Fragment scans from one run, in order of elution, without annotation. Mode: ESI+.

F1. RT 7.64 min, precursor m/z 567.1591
233.032 100% | 251.043 74% | 231.053 50% | 329.089 49% | 275.043 43% | 287.079 39% | 347.099 30% | 215.021 30% |
349.079 28% | 391.091 23% | 331.068 23% | 293.052 20% | 285.101 19% | 311.079 18% | 305.089 16% | 189.043 15% |
373.079 14% | 209.033 14% | 205.038 14% | 213.042 13% | 289.059 13% | 191.023 11% | 267.091 11% | 98.976 11% |
134.996 10% | 116.986 6% | 249.064 5% | 301.093 4%

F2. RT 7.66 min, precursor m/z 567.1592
233.032 100% | 251.043 74% | 275.043 48% | 329.090 44% | 231.053 42% | 287.080 32% | 349.079 32% | 215.022 28% |
347.101 28% | 293.054 23% | 285.100 22% | 373.079 18% | 305.091 18% | 391.090 18% | 331.069 17% | 205.039 16% |
209.032 16% | 189.043 16% | 213.043 16% | 267.090 12% | 311.080 12% | 116.986 11% | 98.976 11% | 191.022 10% |
289.060 10% | 134.996 5% | 207.054 5% | 269.053 5%

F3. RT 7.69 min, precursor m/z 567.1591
233.032 100% | 251.043 64% | 329.090 46% | 231.053 43% | 275.043 39% | 287.079 38% | 347.099 30% | 215.021 29% |
349.079 27% | 213.042 19% | 285.100 19% | 331.069 19% | 293.054 17% | 391.091 17% | 189.043 16% | 209.032 14% |
373.081 14% | 311.080 13% | 205.038 12% | 191.022 10% | 267.089 10% | 305.091 10% | 134.996 9% | 98.976 9% |
116.986 9% | 269.054 8% | 313.058 8% | 307.070 8%

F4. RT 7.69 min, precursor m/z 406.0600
228.044 100% | 262.085 99% | 194.023 67% | 272.070 41% | 244.075 26% | 258.054 25% | 220.002 20% | 174.034 18% |
298.049 18% | 217.986 15% | 242.023 14% | 158.002 14% | 176.012 14% | 234.017 13% | 226.065 13% | 172.018 12% |
200.049 12% | 198.069 12% | 216.007 11% | 177.020 11% | 288.065 11% | 190.029 10% | 212.049 9% | 316.060 8% |
170.974 7% | 159.011 7% | 334.070 7% | 242.059 7%

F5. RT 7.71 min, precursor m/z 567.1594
233.032 100% | 251.043 71% | 329.089 51% | 231.053 49% | 275.043 46% | 349.079 34% | 287.079 33% | 293.054 25% |
347.101 25% | 215.022 25% | 331.069 22% | 285.100 19% | 189.043 18% | 391.090 17% | 209.033 17% | 213.043 17% |
373.079 16% | 205.038 13% | 305.090 13% | 311.079 12% | 267.090 11% | 116.986 11% | 98.976 10% | 191.023 10% |
269.054 9% | 134.996 9% | 289.060 8% | 249.064 8%

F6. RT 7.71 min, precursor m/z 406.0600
228.044 100% | 262.086 97% | 194.023 74% | 272.069 39% | 258.054 31% | 244.074 24% | 220.003 20% | 298.048 19% |
174.033 19% | 176.012 17% | 288.063 15% | 216.007 14% | 242.022 13% | 217.987 13% | 200.049 13% | 234.018 12% |
158.002 11% | 212.049 10% | 190.028 10% | 177.021 10% | 130.979 10% | 316.061 10% | 226.065 9% | 172.018 9% |
205.015 8% | 170.974 8% | 254.060 8% | 198.070 8%

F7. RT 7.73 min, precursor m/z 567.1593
233.033 100% | 251.043 68% | 231.053 49% | 275.043 45% | 329.089 35% | 347.100 34% | 287.079 33% | 349.078 32% |
215.022 27% | 293.053 21% | 331.067 18% | 373.079 18% | 391.090 18% | 189.043 16% | 285.100 15% | 311.077 15% |
209.032 14% | 191.022 11% | 267.090 11% | 205.038 11% | 134.996 10% | 116.986 10% | 289.059 10% | 305.090 9% |
213.043 9% | 249.064 8% | 313.058 6% | 207.054 6%

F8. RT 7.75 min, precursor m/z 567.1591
233.032 100% | 251.043 68% | 231.053 55% | 329.089 48% | 275.043 47% | 349.079 37% | 287.079 34% | 347.100 29% |
215.022 27% | 293.053 23% | 373.080 21% | 391.090 19% | 285.100 19% | 189.043 16% | 213.043 14% | 209.032 14% |
331.069 14% | 205.038 13% | 311.080 13% | 305.090 13% | 289.059 13% | 116.986 11% | 267.089 11% | 134.996 10% |
98.975 10% | 191.022 8% | 269.055 8% | 163.027 8%

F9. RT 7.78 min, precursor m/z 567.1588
233.033 100% | 251.043 75% | 231.053 49% | 275.043 49% | 329.089 46% | 349.079 34% | 347.100 33% | 287.079 33% |
293.053 24% | 373.079 19% | 391.090 19% | 285.100 19% | 213.043 18% | 215.022 18% | 331.068 18% | 311.079 15% |
189.043 14% | 305.090 14% | 209.032 13% | 205.037 13% | 249.063 11% | 289.059 10% | 134.996 10% | 191.022 9% |
267.090 9% | 98.975 8% | 207.054 7% | 307.068 7%

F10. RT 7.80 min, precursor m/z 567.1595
233.032 100% | 251.043 61% | 231.053 49% | 329.089 46% | 275.043 46% | 349.079 38% | 347.100 36% | 287.079 29% |
215.022 27% | 293.053 26% | 285.100 21% | 331.069 19% | 391.088 19% | 373.078 16% | 209.032 16% | 189.043 16% |
311.079 15% | 305.089 14% | 213.043 14% | 205.037 11% | 289.059 11% | 269.051 10% | 116.986 10% | 134.996 9% |
191.022 9% | 98.976 8% | 249.064 8% | 267.090 7%

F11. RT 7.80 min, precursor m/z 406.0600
228.044 100% | 262.085 96% | 194.023 66% | 272.069 42% | 258.054 26% | 244.075 25% | 220.003 18% | 298.049 18% |
288.064 17% | 226.064 17% | 217.987 16% | 174.033 15% | 242.023 15% | 198.070 14% | 172.017 13% | 176.012 13% |
177.020 11% | 158.002 11% | 316.060 11% | 200.048 10% | 234.018 10% | 212.049 10% | 216.008 8% | 212.013 8% |
187.005 7% | 254.060 7% | 190.028 6% | 205.015 6%

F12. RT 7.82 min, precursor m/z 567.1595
233.032 100% | 251.043 66% | 329.089 55% | 231.053 48% | 275.043 47% | 287.079 35% | 349.080 35% | 347.101 34% |
215.021 31% | 293.053 27% | 331.067 22% | 285.100 20% | 391.090 20% | 373.080 18% | 189.043 17% | 213.042 15% |
209.032 14% | 305.089 14% | 311.079 14% | 205.037 13% | 191.022 11% | 267.089 10% | 289.059 10% | 98.976 10% |
116.986 9% | 269.055 9% | 249.065 9% | 134.996 7%

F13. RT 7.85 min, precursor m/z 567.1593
233.032 100% | 251.043 81% | 329.090 59% | 231.053 57% | 275.043 48% | 287.079 38% | 349.078 37% | 347.101 28% |
293.053 27% | 215.021 25% | 391.088 23% | 285.099 22% | 331.068 20% | 189.042 19% | 373.079 19% | 311.080 15% |
305.089 15% | 269.055 15% | 209.033 14% | 213.043 14% | 205.038 11% | 249.065 10% | 98.976 10% | 134.996 10% |
207.052 8% | 191.022 6% | 116.986 5% | 289.059 5%

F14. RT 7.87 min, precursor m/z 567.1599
233.032 100% | 251.043 66% | 231.053 45% | 275.043 40% | 329.089 35% | 287.079 35% | 347.099 34% | 349.079 32% |
215.022 25% | 331.070 22% | 391.088 20% | 293.053 19% | 285.101 18% | 373.079 16% | 209.033 15% | 305.090 15% |
189.043 14% | 311.079 13% | 213.043 13% | 116.986 11% | 205.038 7% | 163.028 7% | 98.976 7% | 134.997 6% |
289.057 5% | 269.053 5% | 191.022 5% | 313.061 5%

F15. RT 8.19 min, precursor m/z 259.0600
259.057 100% | 241.085 37% | 213.090 10% | 151.038 4% | 114.091 4% | 154.121 3% | 223.074 3% | 213.033 3% |
195.080 3% | 241.124 2% | 172.006 2% | 226.062 2% | 227.040 2% | 84.081 2% | 72.035 2% | 132.125 2% |
137.124 2%

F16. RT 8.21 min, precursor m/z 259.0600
259.057 100% | 241.085 48% | 213.091 17% | 114.091 12% | 223.075 10% | 172.006 7% | 151.038 5% | 227.040 5% |
213.033 4% | 195.080 3% | 134.909 3% | 154.122 3%

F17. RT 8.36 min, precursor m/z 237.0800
171.065 100% | 195.065 33% | 153.054 16% | 219.064 13% | 107.049 8% | 213.922 6% | 227.022 5% | 177.054 4% |
111.008 4%

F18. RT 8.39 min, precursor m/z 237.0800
171.065 100% | 195.065 34% | 153.054 17% | 219.065 17% | 107.050 8% | 227.021 7% | 213.922 5% | 177.055 5% |
191.070 4% | 135.044 3%

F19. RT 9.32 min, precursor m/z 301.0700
130.065 100% | 284.102 70% | 301.066 40% | 170.060 25% | 239.081 18% | 242.092 13% | 283.106 7% | 187.086 4%

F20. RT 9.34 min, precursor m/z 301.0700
130.065 100% | 284.102 63% | 301.067 22% | 170.060 19% | 239.080 11% | 242.092 11% | 187.086 6% | 185.868 3% |
52.077 2%

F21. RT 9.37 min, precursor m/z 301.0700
130.065 100% | 284.102 61% | 301.067 26% | 170.060 25% | 239.080 15% | 242.092 14% | 187.087 7% | 155.044 5% |
214.097 3% | 197.071 2% | 267.746 2%

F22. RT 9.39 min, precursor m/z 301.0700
130.065 100% | 284.102 65% | 170.059 27% | 301.067 22% | 242.092 13% | 239.081 11% | 187.086 3% | 268.791 3% |
198.210 3% | 86.942 2% | 55.932 2%

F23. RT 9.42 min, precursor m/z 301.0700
130.065 100% | 284.102 76% | 301.066 35% | 170.059 28% | 239.081 13% | 242.091 6% | 283.107 4% | 187.086 4%

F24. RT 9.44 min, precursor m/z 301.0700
130.065 100% | 284.102 70% | 301.067 38% | 170.060 24% | 242.092 19% | 239.081 6% | 214.096 6% | 283.107 5% |
187.086 5% | 213.846 4% | 261.941 4% | 95.866 3% | 72.995 3%

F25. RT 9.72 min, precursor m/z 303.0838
303.082 100% | 262.127 29% | 72.081 11% | 137.079 8% | 163.097 7% | 165.960 6%

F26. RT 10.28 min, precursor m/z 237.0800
219.064 100% | 191.070 52% | 173.059 14% | 201.054 7% | 118.032 5% | 213.922 3% | 94.065 2% | 171.065 2%

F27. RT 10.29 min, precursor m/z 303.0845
303.083 100% | 285.074 12% | 144.102 10% | 72.082 6% | 63.928 5% | 148.924 5%

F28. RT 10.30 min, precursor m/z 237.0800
219.064 100% | 191.070 50% | 173.059 14% | 201.054 7% | 118.032 7% | 94.065 3% | 171.064 3% | 213.922 2%

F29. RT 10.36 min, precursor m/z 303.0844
303.083 100% | 285.074 12% | 144.101 12% | 131.069 6% | 131.104 6% | 249.170 6% | 189.180 6% | 72.082 6% |
101.116 5% | 60.031 5%

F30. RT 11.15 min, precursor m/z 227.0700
210.039 100% | 182.044 55% | 164.034 23% | 138.018 6% | 209.055 3% | 86.097 3% | 209.129 3% | 166.049 2%

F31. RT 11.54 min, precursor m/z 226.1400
208.133 100% | 226.143 38% | 138.091 22% | 162.091 18% | 71.050 8% | 208.097 6% | 166.086 3% | 86.097 3% |
150.055 2% | 150.091 2%

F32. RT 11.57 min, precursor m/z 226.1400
208.132 100% | 226.143 38% | 138.091 25% | 162.091 18% | 71.050 6% | 208.096 6% | 166.086 3% | 86.097 3%

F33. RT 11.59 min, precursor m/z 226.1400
208.133 100% | 226.143 40% | 138.091 24% | 162.091 21% | 208.097 8% | 71.050 5% | 166.086 3% | 86.097 3% |
150.055 3%

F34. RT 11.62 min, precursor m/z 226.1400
208.132 100% | 226.143 36% | 138.091 24% | 162.091 20% | 208.096 7% | 71.050 6% | 166.086 4% | 90.038 2% |
91.055 2%

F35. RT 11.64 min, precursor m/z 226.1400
208.132 100% | 226.143 38% | 138.091 24% | 162.091 20% | 208.097 7% | 71.050 6% | 166.086 4%

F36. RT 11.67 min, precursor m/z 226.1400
208.133 100% | 226.143 38% | 138.091 27% | 162.091 22% | 208.096 8% | 71.050 7% | 166.086 4%

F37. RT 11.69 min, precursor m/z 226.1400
208.132 100% | 226.143 36% | 162.091 27% | 138.091 26% | 208.096 9% | 71.050 6% | 166.086 5% | 90.038 3% |
150.055 2% | 180.101 2%

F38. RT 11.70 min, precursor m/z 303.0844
303.083 100% | 285.073 14% | 72.082 12% | 130.899 9% | 86.097 8% | 64.930 5%

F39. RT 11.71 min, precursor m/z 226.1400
208.133 100% | 226.143 38% | 162.091 28% | 138.091 26% | 208.097 8% | 71.051 5% | 166.086 4% | 90.038 3% |
108.048 3% | 91.056 2% | 150.055 2%

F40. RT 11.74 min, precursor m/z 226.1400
208.132 100% | 226.143 40% | 162.091 33% | 138.091 25% | 208.097 8% | 71.050 6% | 166.085 4% | 90.038 3% |
108.048 3% | 150.055 3%

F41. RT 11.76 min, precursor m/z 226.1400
208.132 100% | 162.091 39% | 226.143 38% | 138.091 24% | 208.096 7% | 71.050 6% | 166.086 4% | 91.054 4% |
90.038 4% | 108.048 3% | 150.055 2%

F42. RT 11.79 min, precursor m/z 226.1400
208.133 100% | 162.091 48% | 226.143 37% | 138.091 25% | 71.050 7% | 208.097 5% | 108.048 5% | 90.038 5% |
91.055 4% | 166.086 4%

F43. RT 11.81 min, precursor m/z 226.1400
208.133 100% | 162.091 47% | 226.143 39% | 138.091 23% | 71.050 6% | 90.038 5% | 91.054 4% | 108.048 4% |
208.097 4% | 166.086 4% | 166.050 2% | 150.055 2% | 208.060 2%

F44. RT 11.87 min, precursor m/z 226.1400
208.132 100% | 162.091 64% | 226.143 40% | 138.091 23% | 90.038 7% | 71.050 7% | 108.048 6% | 166.085 4% |
91.055 4% | 208.060 4% | 166.049 2%

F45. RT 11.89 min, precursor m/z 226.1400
208.132 100% | 162.091 55% | 226.143 37% | 138.091 21% | 71.050 6% | 90.038 5% | 108.048 5% | 91.054 4% |
166.086 4% | 166.049 3% | 150.055 2%

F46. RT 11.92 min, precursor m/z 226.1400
208.133 100% | 162.091 45% | 226.143 39% | 138.091 21% | 71.050 6% | 166.086 4% | 108.048 4% | 90.038 4% |
91.055 4% | 150.054 2%

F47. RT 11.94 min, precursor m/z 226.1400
208.132 100% | 226.143 37% | 162.091 29% | 138.091 22% | 71.050 6% | 166.086 3% | 108.048 3% | 91.055 3% |
90.038 3% | 60.045 3% | 150.055 2% | 96.045 2%

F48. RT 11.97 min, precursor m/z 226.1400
208.133 100% | 226.143 39% | 138.091 25% | 162.091 18% | 71.050 7% | 166.086 4% | 60.045 3% | 150.055 2% |
108.048 2%

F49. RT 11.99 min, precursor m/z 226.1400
208.132 100% | 226.143 38% | 138.091 23% | 162.091 8% | 71.050 6% | 166.086 3% | 60.045 2%

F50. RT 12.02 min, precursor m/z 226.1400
208.132 100% | 226.143 39% | 138.091 21% | 71.050 7% | 162.091 6% | 166.086 3% | 150.055 3% | 60.045 3% |
96.045 2%

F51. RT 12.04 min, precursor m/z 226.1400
208.132 100% | 226.143 35% | 138.091 23% | 71.050 6% | 60.045 4% | 166.086 3% | 162.091 2% | 150.054 2%

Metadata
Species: Streptomyces coelicolor
Instrument: Diones UltiMate 3000
Preparation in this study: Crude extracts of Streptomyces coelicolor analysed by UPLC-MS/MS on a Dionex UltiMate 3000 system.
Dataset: Streptomyces data August 2019
